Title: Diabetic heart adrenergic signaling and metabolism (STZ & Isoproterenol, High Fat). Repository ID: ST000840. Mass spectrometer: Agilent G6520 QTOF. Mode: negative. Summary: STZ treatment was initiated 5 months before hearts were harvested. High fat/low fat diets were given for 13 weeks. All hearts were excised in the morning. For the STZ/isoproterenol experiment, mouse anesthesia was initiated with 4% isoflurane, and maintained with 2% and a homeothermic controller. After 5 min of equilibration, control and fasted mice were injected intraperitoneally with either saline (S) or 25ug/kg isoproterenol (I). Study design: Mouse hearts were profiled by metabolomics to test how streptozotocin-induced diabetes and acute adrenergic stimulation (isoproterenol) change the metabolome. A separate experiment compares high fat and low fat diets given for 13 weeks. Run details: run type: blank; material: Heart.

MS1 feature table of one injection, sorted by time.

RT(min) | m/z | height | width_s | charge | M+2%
10.96 | 206.980 | 2.7e3 | 10 | - | -
10.96 | 242.976 | 2.6e3 | 4 | - | -
10.96 | 172.019 | 2.5e3 | 5 | - | -
10.96 | 395.037 | 2.4e3 | 4 | - | -
10.96 | 362.801 | 2.4e3 | 12 | - | -
10.96 | 364.799 | 2.3e3 | 7 | - | -
10.96 | 528.861 | 2.2e3 | 4 | - | -
10.96 | 352.048 | 2.2e3 | 4 | - | -
10.96 | 462.746 | 2.1e3 | 5 | - | -
10.96 | 265.922 | 1.9e3 | 6 | - | -
10.96 | 526.721 | 1.9e3 | 4 | - | -
10.96 | 157.003 | 1.7e3 | 4 | - | -
10.96 | 297.996 | 1.6e3 | 4 | - | -
10.96 | 296.832 | 1.6e3 | 7 | - | -
10.96 | 388.925 | 1.5e3 | 11 | - | -
10.96 | 218.978 | 1.4e3 | 7 | - | -
10.96 | 298.826 | 1.4e3 | 7 | - | -
10.98 | 150.993 | 5.5e3 | 5 | - | -
10.98 | 262.019 | 4.9e3 | 6 | - | -
10.98 | 169.000 | 4.7e3 | 5 | - | -
10.98 | 103.034 | 4.6e3 | 9 | - | -
10.98 | 440.981 | 4.1e3 | 6 | - | -
10.98 | 470.908 | 3.6e3 | 4 | - | -
10.98 | 357.001 | 3.3e3 | 7 | - | -
10.98 | 350.953 | 3.1e3 | 4 | - | -
10.98 | 388.988 | 3.0e3 | 4 | - | -
10.98 | 276.914 | 2.9e3 | 5 | - | -
10.98 | 412.950 | 2.7e3 | 5 | - | -
10.98 | 250.956 | 2.7e3 | 6 | - | -
10.98 | 468.766 | 2.6e3 | 66 | - | -
10.98 | 387.010 | 2.6e3 | 20 | - | -
10.98 | 438.837 | 2.5e3 | 5 | - | -
10.98 | 390.942 | 2.5e3 | 4 | - | -
10.98 | 319.975 | 2.0e3 | 6 | - | -
10.98 | 574.727 | 2.0e3 | 17 | - | -
10.98 | 252.945 | 2.0e3 | 7 | - | -
10.98 | 544.800 | 2.0e3 | 5 | - | -
10.98 | 576.723 | 2.0e3 | 6 | - | -
10.98 | 72.988 | 1.9e3 | 8 | - | -
10.98 | 650.761 | 1.8e3 | 4 | - | -
